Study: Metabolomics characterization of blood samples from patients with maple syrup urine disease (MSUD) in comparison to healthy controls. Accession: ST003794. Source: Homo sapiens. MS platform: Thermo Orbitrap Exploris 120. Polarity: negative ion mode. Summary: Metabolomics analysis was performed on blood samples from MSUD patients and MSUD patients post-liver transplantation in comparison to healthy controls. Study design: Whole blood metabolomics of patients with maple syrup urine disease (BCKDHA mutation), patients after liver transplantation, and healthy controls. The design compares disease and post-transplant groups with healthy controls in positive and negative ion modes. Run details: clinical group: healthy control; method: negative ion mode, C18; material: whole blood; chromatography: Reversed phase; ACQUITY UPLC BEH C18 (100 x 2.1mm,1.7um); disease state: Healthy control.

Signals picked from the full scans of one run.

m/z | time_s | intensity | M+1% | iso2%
159.9425 | 108 | 6.6e4 | - | -
342.1014 | 108 | 5.8e4 | - | -
269.0125 | 108 | 5.7e4 | - | -
567.3177 | 108 | 5.0e4 | - | -
205.9425 | 108 | 3.3e5 | 18 | -
357.1555 | 108 | 9.4e4 | - | -
213.0408 | 108 | 5.0e4 | - | -
144.0455 | 108 | 5.2e5 | 11 | -
173.9548 | 108 | 3.1e5 | - | -
297.1344 | 108 | 2.0e5 | - | -
311.6659 | 108 | 1.7e5 | 48 | -
213.0226 | 108 | 1.5e5 | - | -
624.3390 | 108 | 8.1e4 | 43 | -
352.0861 | 108 | 6.7e4 | - | -
327.2179 | 109 | 7.1e4 | - | -
141.0921 | 109 | 6.7e4 | - | -
401.2182 | 109 | 5.5e4 | - | -
343.1399 | 109 | 4.9e4 | - | -
567.0162 | 109 | 4.5e4 | - | -
162.9339 | 109 | 4.0e5 | 6 | -
263.6283 | 109 | 1.2e5 | 36 | -
369.1741 | 109 | 9.6e4 | - | -
217.0983 | 109 | 6.9e4 | - | -
528.2639 | 109 | 5.4e4 | - | -
249.1132 | 109 | 5.1e4 | - | -
625.7188 | 109 | 4.8e4 | - | -
142.9249 | 109 | 7.3e5 | - | -
443.1560 | 109 | 1.6e5 | - | -
202.0906 | 109 | 1.2e5 | - | -
303.9612 | 109 | 9.1e4 | - | -
641.0908 | 109 | 8.4e4 | - | -
303.6684 | 109 | 6.8e4 | - | -
528.7296 | 109 | 5.2e4 | 69 | -
129.0921 | 109 | 4.7e4 | - | -
98.9392 | 109 | 3.7e5 | - | -
257.1759 | 109 | 3.3e5 | 22 | -
160.9393 | 109 | 1.8e5 | - | -
165.0409 | 109 | 1.4e5 | - | -
136.0404 | 109 | 1.2e5 | - | -
601.3233 | 109 | 7.9e4 | - | -
265.1446 | 109 | 5.3e4 | - | -
225.0620 | 109 | 5.0e4 | - | -
173.9548 | 110 | 3.8e5 | - | -
199.1340 | 110 | 3.7e5 | 13 | -
287.2228 | 110 | 1.3e5 | - | -
202.9478 | 110 | 9.1e4 | - | -
163.0765 | 110 | 5.9e4 | - | -
446.2913 | 110 | 5.7e4 | - | -
168.0302 | 110 | 4.5e4 | - | -
89.0244 | 110 | 4.7e5 | - | -
211.1340 | 110 | 1.2e5 | - | -
413.2005 | 110 | 1.1e5 | - | -
329.2335 | 110 | 1.0e5 | - | -
230.9389 | 110 | 1.0e5 | - | -
138.0197 | 110 | 9.9e4 | - | -
236.0962 | 110 | 6.3e4 | - | -
82.0285 | 110 | 5.3e4 | - | -
591.3188 | 110 | 4.7e4 | - | -
165.0921 | 110 | 7.0e5 | 10 | -
185.1183 | 110 | 2.1e5 | - | -
169.0870 | 110 | 1.8e5 | - | -
631.2412 | 110 | 1.3e5 | 26 | -
331.1763 | 110 | 5.8e4 | - | -
229.0540 | 110 | 5.6e4 | - | -
310.0886 | 110 | 4.5e4 | - | -
215.1653 | 111 | 2.3e5 | 16 | -
253.1446 | 111 | 1.5e5 | - | -
174.0242 | 111 | 8.6e4 | - | -
175.0205 | 111 | 8.1e4 | - | -
599.2514 | 111 | 5.4e4 | - | -
512.2689 | 111 | 2.3e5 | 26 | -
280.6221 | 111 | 1.3e5 | 37 | -
201.9517 | 111 | 8.2e4 | - | -
209.1547 | 111 | 5.9e4 | - | -
663.2312 | 111 | 4.8e4 | - | -
329.1146 | 111 | 4.8e4 | - | -
189.0362 | 111 | 4.4e4 | - | -
223.0284 | 111 | 4.4e4 | - | -
244.9082 | 111 | 4.3e5 | 10 | 90
268.9830 | 111 | 1.3e5 | - | -
248.9023 | 111 | 1.2e5 | - | -
241.0721 | 111 | 1.1e5 | - | -
312.9729 | 111 | 8.7e4 | - | -
219.9582 | 111 | 6.6e4 | - | -
121.1023 | 111 | 4.7e4 | - | -
491.1381 | 111 | 1.5e5 | 34 | -
343.2126 | 111 | 8.0e4 | - | -
227.0565 | 111 | 4.5e4 | - | -
269.1395 | 111 | 4.4e4 | - | -
131.9443 | 112 | 7.9e5 | - | -
220.9414 | 112 | 2.4e5 | - | -
222.9384 | 112 | 1.5e5 | - | -
583.2566 | 112 | 1.0e5 | - | -
427.2161 | 112 | 6.9e4 | - | -
187.1340 | 112 | 3.6e5 | 12 | -
143.9251 | 112 | 1.1e5 | - | -
271.1089 | 112 | 1.0e5 | - | -
447.2754 | 112 | 9.6e4 | - | -
333.2073 | 112 | 8.2e4 | - | -
465.2495 | 112 | 6.8e4 | - | -
269.1759 | 112 | 6.5e4 | - | -
150.0019 | 112 | 4.6e4 | - | -
493.1537 | 112 | 4.3e5 | 29 | -
421.2233 | 112 | 1.9e5 | 24 | -
206.9409 | 112 | 9.1e4 | - | -
505.2082 | 112 | 7.5e4 | - | -
407.2076 | 112 | 7.1e4 | - | -
249.1132 | 112 | 5.5e4 | - | -
343.1299 | 112 | 5.3e4 | - | -
424.1979 | 112 | 5.2e4 | - | -
271.1915 | 112 | 2.1e5 | - | -
266.8887 | 112 | 1.5e5 | - | -
397.2055 | 112 | 1.3e5 | 23 | -
264.8909 | 112 | 1.3e5 | - | -
131.9474 | 112 | 1.0e5 | - | -
253.0830 | 112 | 8.9e4 | - | -
511.2914 | 112 | 5.4e4 | - | -
287.1865 | 112 | 4.6e4 | - | -
173.9548 | 113 | 4.5e5 | - | -
239.0674 | 113 | 1.5e5 | - | -
339.1448 | 113 | 8.6e4 | - | -
613.3595 | 113 | 7.4e4 | - | -
328.1622 | 113 | 6.9e4 | - | -
165.0557 | 113 | 6.2e4 | - | -
131.0136 | 113 | 4.5e4 | - | -
310.8384 | 113 | 1.5e5 | - | -
469.1361 | 113 | 8.4e4 | - | -
251.0959 | 113 | 6.7e4 | - | -
270.2076 | 113 | 6.6e4 | - | -
389.2699 | 113 | 5.5e4 | - | -
114.9363 | 113 | 4.8e4 | - | -
123.9021 | 113 | 4.5e4 | - | -
167.1077 | 113 | 2.3e5 | - | -
234.0644 | 113 | 1.8e5 | 24 | -
143.1078 | 113 | 1.6e5 | - | -
581.2408 | 113 | 1.6e5 | - | -
283.1915 | 113 | 1.1e5 | - | -
109.0156 | 113 | 7.3e4 | - | -
308.8405 | 113 | 6.9e4 | - | -
206.9467 | 113 | 5.6e4 | - | -
455.2475 | 113 | 5.4e4 | - | -
240.0644 | 113 | 4.8e4 | - | -
362.9697 | 114 | 2.9e5 | - | -
144.9235 | 114 | 2.8e5 | - | -
318.9799 | 114 | 2.7e5 | - | -
262.0381 | 114 | 2.2e5 | - | -
270.8620 | 114 | 5.5e4 | - | -
388.9093 | 114 | 5.5e4 | - | -
117.0207 | 114 | 5.2e4 | - | -
224.1656 | 114 | 4.8e4 | - | -
497.2758 | 114 | 4.7e4 | - | -
293.1759 | 114 | 6.6e5 | 17 | -
219.0274 | 114 | 2.5e5 | - | -
229.9425 | 114 | 7.2e4 | - | -
295.1551 | 114 | 5.5e4 | - | -
98.9392 | 114 | 4.2e5 | - | -
446.2913 | 114 | 8.5e4 | - | -
295.1916 | 114 | 7.8e4 | - | -
231.0505 | 114 | 6.2e4 | - | -
146.9660 | 114 | 1.9e5 | - | -
263.0344 | 114 | 1.3e5 | - | -
309.1708 | 114 | 7.6e4 | - | -
161.9376 | 114 | 5.8e4 | - | -
128.9497 | 115 | 4.1e5 | - | -
99.9258 | 115 | 1.7e5 | - | -
329.0855 | 115 | 1.5e5 | - | -
261.0417 | 115 | 1.3e5 | - | -
541.2049 | 115 | 1.1e5 | - | -
394.9759 | 115 | 7.9e4 | - | -
627.3752 | 115 | 7.6e4 | 38 | -
232.9738 | 115 | 7.1e4 | - | -
222.8408 | 115 | 7.1e4 | - | -
306.0452 | 115 | 5.2e4 | - | -
142.9287 | 115 | 4.7e4 | - | -
145.9236 | 115 | 4.4e4 | - | -
164.0717 | 115 | 2.1e5 | - | -
242.0701 | 115 | 7.3e4 | - | -
259.8644 | 115 | 6.8e4 | - | -
203.8574 | 115 | 5.6e4 | - | -
505.1337 | 115 | 5.5e4 | - | -
149.0483 | 115 | 4.6e4 | - | -
483.1518 | 115 | 4.1e5 | 32 | -
284.8777 | 115 | 1.8e5 | - | -
680.0356 | 115 | 1.5e5 | - | -
673.1867 | 115 | 1.2e5 | 54 | -
249.1496 | 115 | 1.1e5 | - | -
260.8607 | 115 | 8.7e4 | - | -
545.2043 | 115 | 5.3e4 | - | -
216.8538 | 115 | 5.6e5 | - | -
213.1496 | 115 | 2.3e5 | - | -
227.1653 | 115 | 1.9e5 | - | -
307.1890 | 115 | 1.7e5 | - | -
417.1556 | 115 | 1.4e5 | 29 | -
385.1324 | 115 | 1.3e5 | - | -
477.1768 | 115 | 9.8e4 | - | -
496.9379 | 115 | 7.6e4 | - | -
404.1226 | 115 | 4.8e4 | - | -
176.9554 | 115 | 4.4e4 | - | -
412.9666 | 116 | 6.1e5 | 9 | -
198.8644 | 116 | 4.9e5 | - | -
368.9766 | 116 | 4.4e5 | - | -
217.9618 | 116 | 2.5e5 | - | -
239.1289 | 116 | 2.3e5 | - | -
540.9447 | 116 | 1.6e5 | 52 | -
247.0722 | 116 | 1.2e5 | - | -
284.2233 | 116 | 1.0e5 | - | -
478.1985 | 116 | 8.4e4 | - | -
401.1481 | 116 | 7.3e4 | - | -
495.1515 | 116 | 6.4e4 | - | -
369.0510 | 116 | 5.7e4 | - | -
582.2441 | 116 | 5.1e4 | - | -
529.2059 | 116 | 4.8e4 | - | -
507.2237 | 116 | 6.1e5 | 33 | -
228.8750 | 116 | 3.0e5 | - | -
193.1234 | 116 | 1.9e5 | - | -
199.8646 | 116 | 7.3e4 | - | -
209.1183 | 116 | 5.3e4 | - | -
463.1613 | 116 | 5.2e4 | - | -
179.0714 | 116 | 4.6e4 | - | -
260.0454 | 116 | 4.6e4 | - | -
249.0779 | 116 | 4.3e5 | 35 | -
243.1966 | 116 | 4.2e5 | 15 | -
232.8675 | 116 | 1.6e5 | - | -
217.8539 | 116 | 1.4e5 | - | -
226.1278 | 116 | 7.6e4 | - | -
745.2248 | 116 | 6.2e4 | - | -
218.9581 | 117 | 5.1e5 | - | -
172.9567 | 117 | 1.4e5 | - | -
283.1102 | 117 | 1.1e5 | - | -
193.0870 | 117 | 1.0e5 | - | -
535.1232 | 117 | 8.9e4 | - | -
176.0591 | 117 | 5.5e4 | - | -
655.1461 | 117 | 5.3e4 | - | -
350.9400 | 117 | 5.2e4 | - | -
371.2440 | 117 | 5.2e4 | - | -
547.0596 | 117 | 4.4e4 | - | -
142.9249 | 117 | 7.0e5 | - | -
447.1345 | 117 | 6.7e5 | 18 | -
555.2206 | 117 | 6.3e5 | 32 | 8
519.1493 | 117 | 2.8e5 | 34 | -
99.9258 | 117 | 1.8e5 | - | -
449.1501 | 117 | 1.0e5 | - | -
244.9545 | 117 | 9.0e4 | - | -
231.8696 | 117 | 6.3e5 | - | -
277.1810 | 117 | 2.0e5 | - | -
374.2548 | 117 | 6.7e4 | - | -
199.8511 | 117 | 6.0e4 | - | -
619.0748 | 117 | 5.0e4 | - | -
157.1234 | 117 | 6.5e5 | 12 | -
223.0284 | 117 | 5.1e5 | - | -
445.1870 | 117 | 2.5e5 | 29 | -
240.0593 | 117 | 1.9e5 | - | -
191.1078 | 117 | 8.8e4 | - | -
224.0279 | 117 | 6.9e4 | - | -
214.8594 | 117 | 6.6e4 | - | -
117.9191 | 117 | 6.4e4 | - | -
234.8199 | 117 | 6.2e4 | - | -
312.8553 | 117 | 6.1e4 | - | -
431.1711 | 117 | 5.8e4 | - | -
305.0488 | 117 | 5.1e4 | - | -
614.1065 | 117 | 4.6e4 | - | -
175.9512 | 118 | 2.3e5 | - | -
198.9043 | 118 | 1.1e5 | - | -
233.0431 | 118 | 9.3e4 | - | -
202.8630 | 118 | 8.2e4 | - | -
225.0251 | 118 | 5.9e4 | - | -
187.9704 | 118 | 4.5e4 | - | -
255.5895 | 118 | 1.6e5 | - | -
135.8948 | 118 | 1.4e5 | - | -
462.9634 | 118 | 1.3e5 | - | -
313.8532 | 118 | 6.3e4 | - | -
418.9737 | 118 | 5.7e4 | - | -
508.9590 | 118 | 3.1e5 | 27 | -
320.0609 | 118 | 5.7e4 | - | -
569.2362 | 118 | 5.2e4 | - | -
512.9520 | 118 | 2.8e5 | - | -
511.1831 | 118 | 2.4e5 | 32 | -
223.1340 | 118 | 1.6e5 | - | -
498.9300 | 118 | 1.3e5 | - | -
188.9668 | 118 | 1.3e5 | - | -
538.9487 | 118 | 9.1e4 | - | -
290.0695 | 118 | 7.7e4 | - | -
229.8751 | 118 | 4.7e4 | - | -
173.9548 | 119 | 5.5e5 | - | -
255.0879 | 119 | 4.4e5 | - | -
239.1653 | 119 | 1.7e5 | - | -
114.9493 | 119 | 1.4e5 | - | -
232.0467 | 119 | 1.3e5 | - | -
299.2229 | 119 | 1.2e5 | - | -
277.0502 | 119 | 1.1e5 | - | -
130.9409 | 119 | 8.3e4 | - | -
132.9002 | 119 | 7.1e4 | - | -
476.9788 | 119 | 5.6e4 | - | -
291.0659 | 119 | 5.2e4 | - | -
136.8917 | 119 | 3.4e5 | - | -
215.1653 | 119 | 3.3e5 | 12 | -
202.8571 | 119 | 2.8e5 | - | -
217.0347 | 119 | 1.7e5 | - | -
442.9980 | 119 | 8.9e4 | - | -
295.1089 | 119 | 8.5e4 | - | -
218.8773 | 119 | 7.7e4 | - | -
253.1809 | 119 | 6.4e4 | - | -
461.1818 | 119 | 6.3e4 | - | -
137.8919 | 119 | 4.8e4 | - | -
195.1390 | 119 | 4.5e5 | - | -
286.8341 | 119 | 7.4e4 | - | -
220.8730 | 119 | 7.0e4 | - | -
570.3414 | 119 | 6.4e4 | - | -
256.0858 | 119 | 6.1e4 | - | -
217.8782 | 119 | 7.5e5 | - | -
448.3070 | 119 | 4.0e5 | - | -
257.2123 | 119 | 1.4e5 | - | -
318.9544 | 119 | 1.0e5 | - | -
289.0731 | 119 | 5.1e4 | - | -
211.1340 | 120 | 7.7e5 | 12 | -
309.1344 | 120 | 1.8e5 | 20 | -
420.8741 | 120 | 9.0e4 | - | -
539.9486 | 120 | 6.8e4 | - | -
144.9406 | 120 | 5.8e4 | - | -
167.1441 | 120 | 5.1e4 | - | -
232.8736 | 120 | 4.7e4 | - | -
285.8778 | 120 | 4.5e4 | - | -
320.9488 | 120 | 7.9e5 | - | -
245.8948 | 120 | 7.9e5 | - | -
173.9548 | 120 | 4.7e5 | - | -
216.8804 | 120 | 3.0e5 | - | -
156.9447 | 120 | 2.0e5 | - | -
276.0538 | 120 | 1.7e5 | - | -
277.1446 | 120 | 1.5e5 | 29 | -
162.9138 | 120 | 1.3e5 | - | -
262.0957 | 120 | 1.3e5 | - | -
131.9474 | 120 | 1.0e5 | - | -
463.3067 | 120 | 9.2e4 | - | -
177.0555 | 120 | 7.7e4 | - | -
525.1988 | 120 | 6.4e4 | - | -
240.9249 | 120 | 6.2e4 | - | -
217.0504 | 120 | 6.0e4 | - | -
216.0384 | 120 | 5.1e4 | - | -
441.9977 | 120 | 3.5e5 | - | -
300.8516 | 120 | 1.2e5 | - | -
506.9895 | 120 | 6.2e4 | - | -
392.9767 | 120 | 5.9e4 | - | -
160.9430 | 120 | 5.5e4 | - | -
322.9473 | 120 | 5.4e4 | - | -
429.1919 | 120 | 5.3e4 | - | -
183.1390 | 121 | 2.7e5 | 16 | -
534.9846 | 121 | 1.2e5 | - | -
343.1761 | 121 | 5.2e4 | - | -
219.8753 | 121 | 2.5e5 | - | -
171.8853 | 121 | 2.3e5 | - | -
321.9487 | 121 | 1.6e5 | - | -
309.2072 | 121 | 1.6e5 | - | -
218.8759 | 121 | 1.1e5 | - | -
262.8957 | 121 | 1.0e5 | - | -
351.2177 | 121 | 6.4e4 | - | -
243.9167 | 121 | 5.7e4 | - | -
262.5974 | 121 | 5.2e4 | - | -
127.0013 | 121 | 4.4e5 | - | -
215.9218 | 121 | 3.4e5 | - | -
453.3224 | 121 | 2.3e5 | 37 | -
258.8643 | 121 | 1.5e5 | - | -
247.8924 | 121 | 1.2e5 | - | -
275.0575 | 121 | 1.0e5 | - | -
475.1992 | 121 | 6.8e4 | - | -
302.9633 | 121 | 5.9e4 | - | -
257.1759 | 121 | 1.7e5 | - | -
489.2136 | 121 | 1.4e5 | - | -
295.1374 | 121 | 1.2e5 | - | -
173.8824 | 121 | 7.4e4 | - | -
194.8534 | 121 | 7.0e4 | - | -
351.1199 | 121 | 6.9e4 | - | -
216.9219 | 121 | 5.7e4 | - | -
167.8344 | 121 | 4.4e4 | - | -
194.0822 | 122 | 2.4e5 | - | -
426.8767 | 122 | 1.0e5 | - | -
471.1960 | 122 | 9.6e4 | - | -
150.0263 | 122 | 7.9e4 | - | -
297.2072 | 122 | 5.7e4 | - | -
339.1197 | 122 | 4.6e4 | - | -
98.9392 | 122 | 5.8e5 | - | -
89.0244 | 122 | 5.1e5 | - | -
517.1302 | 122 | 4.0e5 | 27 | -
251.1323 | 122 | 2.0e5 | - | -
430.8709 | 122 | 2.0e5 | - | -
421.1554 | 122 | 1.7e5 | 20 | 34
514.1252 | 122 | 9.4e4 | - | -
318.9048 | 122 | 8.4e4 | - | -
490.8921 | 122 | 6.6e4 | - | -
432.8679 | 122 | 6.4e4 | - | -
323.2229 | 122 | 5.6e4 | - | -
128.9498 | 122 | 5.1e5 | - | -
448.1744 | 122 | 4.8e5 | - | -
428.8738 | 122 | 2.0e5 | - | -
185.9112 | 122 | 1.8e5 | - | -
335.2225 | 122 | 9.1e4 | - | -
237.1496 | 122 | 9.0e4 | - | -
121.0314 | 122 | 6.9e4 | - | -
457.2041 | 122 | 6.2e4 | - | -
191.0712 | 122 | 5.6e4 | - | -
416.9759 | 122 | 4.6e4 | - | -
